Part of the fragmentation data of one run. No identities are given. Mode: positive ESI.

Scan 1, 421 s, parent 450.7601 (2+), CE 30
dominant (over 30%)	72.082 / 86.097 / 129.102
intermediate (10 to 30%)	147.077 / 169.097 / 187.108 / 200.139 / 215.102 / 275.171 / 299.174 / 460.249 / 573.331
minor (up to 10%)	84.081 / 136.076 / 199.181 / 228.135 / 314.184 / 346.211

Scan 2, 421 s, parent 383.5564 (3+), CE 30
dominant (over 30%)	86.097 / 129.103
intermediate (10 to 30%)	84.081 / 110.072 / 231.125 / 354.186 / 570.309 / 707.361 / 708.353
minor (up to 10%)	97.735 / 136.062 / 199.181 / 216.133 / 354.685 / 423.236 / 461.743 / 462.251 / 571.303

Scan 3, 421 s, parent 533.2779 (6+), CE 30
dominant (over 30%)	226.118 / 256.178 / 270.145 / 310.193 / 316.260 / 400.145 / 403.253 / 431.770 / 498.276 / 599.280 / 731.432 / 1241.821 / 1624.953 / 2222.034 / 2512.833 / 2540.053

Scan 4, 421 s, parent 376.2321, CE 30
dominant (over 30%)	72.081 / 72.879 / 88.076 / 138.936 / 169.085 / 263.106

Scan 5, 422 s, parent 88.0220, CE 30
dominant (over 30%)	70.066
minor (up to 10%)	56.050 / 68.050 / 69.071 / 72.999

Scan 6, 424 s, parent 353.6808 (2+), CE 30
dominant (over 30%)	70.066 / 129.102 / 159.091 / 170.061 / 245.113
intermediate (10 to 30%)	132.080 / 246.117
minor (up to 10%)	71.407 / 84.081 / 120.081 / 130.065 / 144.080 / 148.060 / 171.062 / 276.170 / 289.132 / 345.168 / 373.208

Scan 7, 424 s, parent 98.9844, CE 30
dominant (over 30%)	98.985
minor (up to 10%)	55.055 / 56.050 / 70.066 / 71.050 / 81.071 / 82.030 / 83.086 / 87.863

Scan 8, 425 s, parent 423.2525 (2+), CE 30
dominant (over 30%)	70.066 / 84.081 / 129.102 / 130.086 / 147.113 / 218.151 / 300.686 / 418.219 / 628.356
intermediate (10 to 30%)	86.097 / 120.081 / 200.139 / 244.144 / 258.142 / 423.252 / 600.353 / 671.387 / 699.392

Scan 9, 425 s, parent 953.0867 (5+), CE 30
dominant (over 30%)	370.758 / 510.490 / 653.836 / 885.427 / 1098.568 / 1106.904 / 1278.690 / 1444.726 / 1445.716

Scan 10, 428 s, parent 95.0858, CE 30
dominant (over 30%)	67.055 / 95.086
intermediate (10 to 30%)	55.055 / 93.070

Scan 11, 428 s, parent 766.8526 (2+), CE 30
dominant (over 30%)	133.061 / 232.130 / 716.343 / 717.346 / 829.416 / 944.458 / 945.450 / 1116.509 / 1173.529 / 1273.566 / 1301.566 / 1302.594
intermediate (10 to 30%)	173.056 / 186.087 / 215.103 / 217.136 / 1117.512 / 1274.592

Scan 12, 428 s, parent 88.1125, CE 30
dominant (over 30%)	70.066
minor (up to 10%)	56.050 / 68.050 / 69.071 / 72.045 / 72.999

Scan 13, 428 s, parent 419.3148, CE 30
dominant (over 30%)	57.071 / 71.086 / 85.102 / 149.023
minor (up to 10%)	150.027 / 167.035

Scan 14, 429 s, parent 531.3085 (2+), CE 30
dominant (over 30%)	120.081 / 129.102
intermediate (10 to 30%)	84.081 / 177.102 / 186.124 / 223.108 / 228.171 / 471.280 / 542.676 / 839.515
minor (up to 10%)	84.274 / 112.040 / 139.086 / 232.958 / 245.178 / 327.424 / 413.290 / 458.541

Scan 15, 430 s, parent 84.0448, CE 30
dominant (over 30%)	84.045
intermediate (10 to 30%)	56.050
minor (up to 10%)	53.003 / 55.055 / 57.035

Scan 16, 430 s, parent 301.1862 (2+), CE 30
dominant (over 30%)	86.097 / 197.128 / 246.157 / 359.239
intermediate (10 to 30%)	84.045 / 129.066 / 157.133 / 185.128 / 189.124 / 211.119 / 215.138 / 288.201 / 360.242
minor (up to 10%)	112.087 / 132.102 / 228.144 / 271.175 / 452.265

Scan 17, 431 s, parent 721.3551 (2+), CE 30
dominant (over 30%)	136.076 / 518.270 / 554.264 / 554.769 / 562.777 / 563.281 / 568.271
intermediate (10 to 30%)	177.086 / 347.135 / 403.245 / 486.729 / 535.295 / 545.759 / 567.770 / 619.319 / 761.384 / 1125.543 / 1152.521

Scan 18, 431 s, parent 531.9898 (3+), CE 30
dominant (over 30%)	120.080 / 129.101 / 136.076 / 157.134 / 185.129 / 223.108 / 268.164 / 286.175
intermediate (10 to 30%)	112.805 / 186.124 / 187.144 / 227.320 / 293.589 / 421.269 / 446.759 / 943.402 / 994.559 / 997.152

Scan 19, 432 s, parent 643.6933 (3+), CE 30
dominant (over 30%)	186.124 / 225.099 / 1049.499 / 1050.510
intermediate (10 to 30%)	245.186 / 290.160 / 338.184 / 562.305 / 594.000 / 722.398 / 778.917 / 822.454 / 842.940 / 843.451 / 992.510 / 1162.607 / 1293.696 / 1294.712

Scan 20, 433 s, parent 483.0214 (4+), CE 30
dominant (over 30%)	173.129 / 186.124 / 216.136 / 225.100 / 290.160 / 318.696 / 395.203 / 572.795 / 573.302 / 581.806 / 582.312 / 1049.513
intermediate (10 to 30%)	309.691 / 523.296 / 721.902 / 834.394 / 921.423 / 1050.510

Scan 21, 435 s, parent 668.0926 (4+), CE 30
dominant (over 30%)	187.145 / 215.138 / 261.145 / 645.699 / 646.026 / 708.049 / 740.388 / 742.053 / 742.379 / 761.065 / 761.382 / 761.722 / 767.064 / 767.389 / 803.740 / 804.081 / 804.434 / 804.758

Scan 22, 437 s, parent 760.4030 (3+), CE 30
dominant (over 30%)	378.201 / 392.202 / 493.241 / 493.736 / 646.339 / 783.389
intermediate (10 to 30%)	378.704 / 392.704 / 441.733 / 471.241 / 484.728 / 494.239 / 529.285 / 542.772 / 543.276 / 599.322 / 1082.583 / 1195.667

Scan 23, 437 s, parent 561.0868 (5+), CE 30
dominant (over 30%)	479.259 / 625.311 / 676.815 / 677.316 / 682.681 / 688.366 / 734.047 / 740.866 / 741.363 / 862.421
intermediate (10 to 30%)	633.307 / 677.048 / 689.035

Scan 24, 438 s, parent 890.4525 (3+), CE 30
dominant (over 30%)	261.146 / 669.707 / 766.732 / 767.074 / 803.742 / 804.078 / 804.410 / 804.932
intermediate (10 to 30%)	187.144 / 707.710 / 794.741 / 798.730 / 1061.051 / 1149.558 / 1191.092 / 1205.134 / 1205.610 / 1206.087

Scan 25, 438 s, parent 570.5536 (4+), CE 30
dominant (over 30%)	378.202 / 392.203 / 493.240 / 542.772 / 544.431 / 646.338 / 783.389
intermediate (10 to 30%)	186.587 / 201.123 / 308.238 / 324.405 / 370.407 / 407.854 / 441.742 / 458.867 / 487.045 / 493.750 / 1409.649

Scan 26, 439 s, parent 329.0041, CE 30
dominant (over 30%)	98.985
minor (up to 10%)	70.066 / 72.082 / 75.027 / 88.076 / 89.061 / 103.040 / 116.071 / 133.087 / 134.028 / 136.043 / 174.993 / 176.988 / 215.138

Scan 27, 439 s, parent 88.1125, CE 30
dominant (over 30%)	70.066
minor (up to 10%)	56.050 / 68.050 / 69.071 / 71.069 / 72.045 / 72.999

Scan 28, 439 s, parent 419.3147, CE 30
dominant (over 30%)	57.071 / 71.086 / 85.102 / 149.023
minor (up to 10%)	72.090 / 86.105 / 150.027

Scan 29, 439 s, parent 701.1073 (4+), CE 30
dominant (over 30%)	676.815 / 677.316 / 728.701 / 734.047 / 734.387 / 740.866 / 741.363 / 829.750 / 861.941 / 862.950 / 891.480 / 918.459 / 918.987 / 1003.514 / 1032.058 / 1032.533 / 1033.034 / 1100.574

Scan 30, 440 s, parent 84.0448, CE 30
dominant (over 30%)	84.045
intermediate (10 to 30%)	56.050
minor (up to 10%)	55.055 / 67.055 / 68.025

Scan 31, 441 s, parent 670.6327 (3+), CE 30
dominant (over 30%)	148.060 / 188.073 / 233.097 / 234.123 / 241.083 / 258.110 / 259.092 / 261.090 / 376.117 / 687.802 / 738.824 / 794.359 / 1494.573 / 1963.503
intermediate (10 to 30%)	183.114 / 201.123 / 563.255 / 729.840

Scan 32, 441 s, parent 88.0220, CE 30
dominant (over 30%)	70.066
minor (up to 10%)	56.050 / 60.082 / 68.050 / 69.071 / 72.999

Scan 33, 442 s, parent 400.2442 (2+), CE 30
dominant (over 30%)	72.082 / 86.097 / 120.081 / 233.164
intermediate (10 to 30%)	110.072 / 121.086 / 237.135 / 312.166
minor (up to 10%)	58.066 / 66.952 / 68.347 / 103.780 / 190.185 / 213.124 / 365.228 / 374.463 / 542.844

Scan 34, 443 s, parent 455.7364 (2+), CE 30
dominant (over 30%)	84.081 / 129.102 / 226.154
intermediate (10 to 30%)	70.066 / 120.081 / 166.087 / 294.182 / 391.233
minor (up to 10%)	101.108 / 223.108 / 231.151 / 233.060 / 258.161 / 259.144 / 392.144 / 405.211 / 503.218 / 520.247

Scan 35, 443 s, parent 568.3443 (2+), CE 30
dominant (over 30%)	86.097
intermediate (10 to 30%)	199.180 / 219.135 / 445.286 / 691.401 / 804.461
minor (up to 10%)	84.081 / 110.072 / 129.102 / 227.177 / 436.774 / 445.785 / 459.287 / 563.293 / 692.393 / 805.474 / 889.565 / 917.536

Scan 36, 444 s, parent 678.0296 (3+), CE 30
dominant (over 30%)	186.124 / 225.099 / 842.963
intermediate (10 to 30%)	197.102 / 199.181 / 204.088 / 290.160 / 562.647 / 588.316 / 593.987 / 731.413 / 778.917 / 787.922 / 822.454 / 843.451 / 1049.509 / 1050.510 / 1162.607

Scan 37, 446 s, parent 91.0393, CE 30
dominant (over 30%)	59.031 / 72.082
intermediate (10 to 30%)	73.046 / 77.041
minor (up to 10%)	66.998 / 70.066 / 80.080

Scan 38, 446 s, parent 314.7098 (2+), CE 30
dominant (over 30%)	86.097 / 402.249 / 515.329
intermediate (10 to 30%)	57.071 / 71.086 / 85.102
minor (up to 10%)	61.011 / 69.071 / 77.006 / 87.101 / 93.038 / 117.074 / 199.181 / 271.176 / 289.164 / 385.218 / 403.253 / 516.338

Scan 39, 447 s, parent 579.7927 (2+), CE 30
dominant (over 30%)	86.097 / 120.081 / 129.102 / 233.164
intermediate (10 to 30%)	134.046 / 234.167 / 237.135 / 245.077 / 365.228 / 464.294 / 671.255 / 898.412
minor (up to 10%)	173.055 / 206.867 / 229.332 / 337.237 / 579.788 / 858.996

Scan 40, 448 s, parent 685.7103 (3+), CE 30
dominant (over 30%)	797.466 / 911.999 / 912.497 / 912.991
intermediate (10 to 30%)	199.182 / 230.075 / 455.188 / 570.849 / 571.341 / 571.814 / 733.425 / 741.938 / 742.437 / 797.953 / 903.491 / 903.980 / 913.487
minor (up to 10%)	798.473

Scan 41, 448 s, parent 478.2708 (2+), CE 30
dominant (over 30%)	120.081 / 129.102 / 176.107 / 221.130 / 492.297 / 707.428
intermediate (10 to 30%)	84.081 / 175.118 / 231.114 / 404.739 / 493.292 / 620.389 / 708.432 / 808.480
minor (up to 10%)	216.136 / 305.161 / 354.216 / 621.385

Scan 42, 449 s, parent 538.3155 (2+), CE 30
dominant (over 30%)	120.081 / 129.102
intermediate (10 to 30%)	84.081 / 177.102 / 186.124 / 285.191 / 839.492
minor (up to 10%)	75.393 / 86.097 / 90.055 / 140.221 / 229.171 / 237.124 / 274.544 / 288.202 / 314.983 / 382.068 / 732.653

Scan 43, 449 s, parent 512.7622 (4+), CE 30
dominant (over 30%)	247.330 / 359.523 / 369.967 / 384.931 / 518.269 / 554.298 / 562.786 / 563.293 / 567.783 / 568.271

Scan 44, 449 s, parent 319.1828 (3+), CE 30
dominant (over 30%)	120.081 / 129.102 / 492.296
intermediate (10 to 30%)	69.670 / 84.081
minor (up to 10%)	72.082 / 74.061 / 86.097 / 121.085 / 161.093 / 175.118 / 176.107 / 189.087 / 205.098 / 219.135 / 322.188 / 493.294 / 620.387

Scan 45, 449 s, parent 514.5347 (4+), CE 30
dominant (over 30%)	684.898 / 685.410
intermediate (10 to 30%)	184.072 / 199.181 / 419.234 / 437.242 / 456.934 / 571.821 / 628.363 / 628.871 / 685.906 / 733.934 / 741.938 / 797.447 / 797.960 / 798.923 / 911.999
minor (up to 10%)	495.293

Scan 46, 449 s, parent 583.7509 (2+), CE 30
dominant (over 30%)	86.097 / 136.076 / 182.080 / 551.917
intermediate (10 to 30%)	82.976 / 87.057 / 165.055 / 187.072 / 229.118 / 237.086 / 262.073 / 279.096 / 296.125 / 455.151 / 473.041 / 531.742 / 667.117 / 744.802

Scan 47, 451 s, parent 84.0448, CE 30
dominant (over 30%)	84.045
intermediate (10 to 30%)	56.050
minor (up to 10%)	53.003 / 55.055 / 56.966 / 68.025 / 71.952

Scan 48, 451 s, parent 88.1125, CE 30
dominant (over 30%)	70.066
minor (up to 10%)	56.050 / 60.082 / 68.050 / 69.071 / 71.069 / 72.045 / 72.999

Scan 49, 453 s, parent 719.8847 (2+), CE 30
dominant (over 30%)	185.164 / 213.088 / 288.118 / 798.414 / 1123.664 / 1124.665 / 1226.626
intermediate (10 to 30%)	216.100 / 327.205 / 723.376 / 799.415 / 897.468 / 945.467 / 1011.529 / 1112.571 / 1151.658 / 1152.596 / 1227.626

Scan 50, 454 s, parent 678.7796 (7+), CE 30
dominant (over 30%)	403.228 / 585.250 / 722.873 / 723.373 / 916.371
intermediate (10 to 30%)	442.226 / 532.277 / 543.276 / 649.836 / 656.359 / 685.860 / 714.360 / 716.297 / 723.869 / 774.153 / 785.406 / 787.325 / 1042.497

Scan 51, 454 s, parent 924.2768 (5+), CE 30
dominant (over 30%)	1316.679 / 1317.673
intermediate (10 to 30%)	355.159 / 658.841 / 773.896 / 819.442 / 822.422 / 826.429 / 921.290 / 977.519 / 1025.509 / 1031.524 / 1062.298 / 1062.561 / 1101.892 / 1170.622 / 1171.600 / 1318.674

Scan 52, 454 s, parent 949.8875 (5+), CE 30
dominant (over 30%)	722.873 / 977.521 / 1094.571 / 1101.575 / 1170.611 / 1444.724 / 1445.713 / 1446.750
intermediate (10 to 30%)	355.159 / 819.437 / 1003.508 / 1025.515 / 1031.522 / 1042.505 / 1101.917 / 1298.646 / 1369.704 / 1465.781

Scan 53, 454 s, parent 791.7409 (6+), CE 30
dominant (over 30%)	403.228 / 714.357 / 722.873 / 723.371 / 723.868 / 769.404 / 769.633 / 773.903 / 774.151 / 789.386 / 827.936 / 828.433 / 901.816 / 907.468 / 907.804 / 916.370 / 1170.616 / 1444.729

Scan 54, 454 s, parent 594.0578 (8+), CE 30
dominant (over 30%)	355.160 / 368.192 / 386.202 / 403.229 / 424.220 / 442.233 / 532.277 / 585.251 / 628.362 / 656.364 / 714.363 / 716.287 / 722.873
intermediate (10 to 30%)	344.131 / 543.276 / 643.309 / 769.397 / 916.376

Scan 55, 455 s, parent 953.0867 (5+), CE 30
dominant (over 30%)	830.435 / 830.681 / 999.180 / 1106.904 / 1107.243 / 1444.734 / 1445.721 / 1446.697
intermediate (10 to 30%)	355.160 / 403.229 / 722.875 / 823.434 / 1003.513 / 1009.540 / 1042.514 / 1098.568 / 1107.567 / 1369.716

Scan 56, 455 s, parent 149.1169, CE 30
dominant (over 30%)	55.935 / 84.960 / 105.935 / 123.946
intermediate (10 to 30%)	52.083 / 71.930 / 90.948 / 111.023 / 123.016

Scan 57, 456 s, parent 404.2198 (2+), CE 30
dominant (over 30%)	70.066 / 84.045 / 86.097 / 101.072 / 132.102 / 209.140 / 237.135 / 318.194 / 336.205
intermediate (10 to 30%)	71.086 / 110.072 / 197.128 / 234.759 / 243.134 / 337.207 / 548.283
minor (up to 10%)	323.134 / 391.195

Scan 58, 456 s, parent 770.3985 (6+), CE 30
dominant (over 30%)	532.277 / 656.365 / 658.844 / 659.341 / 659.839 / 661.321 / 754.398 / 826.450 / 875.442 / 907.470 / 967.546 / 1042.514 / 1170.618 / 1300.653 / 1316.682 / 1317.725 / 3657.817 / 4133.632

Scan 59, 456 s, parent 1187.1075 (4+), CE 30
dominant (over 30%)	403.229 / 1101.576 / 1101.923 / 1170.614 / 1444.726 / 1445.715 / 1446.755 / 1458.731 / 1459.101 / 1459.418 / 1459.736 / 1465.788 / 1466.266 / 1654.869 / 1655.892
intermediate (10 to 30%)	355.160 / 1361.186 / 1453.409

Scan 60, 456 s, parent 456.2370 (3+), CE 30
dominant (over 30%)	120.081
intermediate (10 to 30%)	129.102
minor (up to 10%)	103.055 / 112.032 / 121.085 / 145.098 / 153.741 / 166.087 / 173.092 / 191.118 / 219.113 / 226.154 / 227.102 / 244.130 / 288.964 / 525.345 / 642.305 / 831.408

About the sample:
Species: Homo sapiens
Instrument: Agilent 6545 QTOF
Strain: MDA-MB-231
Material: breast cancer cells
Genotype: control (empty vector)
Extract: 80% methanol
Sample: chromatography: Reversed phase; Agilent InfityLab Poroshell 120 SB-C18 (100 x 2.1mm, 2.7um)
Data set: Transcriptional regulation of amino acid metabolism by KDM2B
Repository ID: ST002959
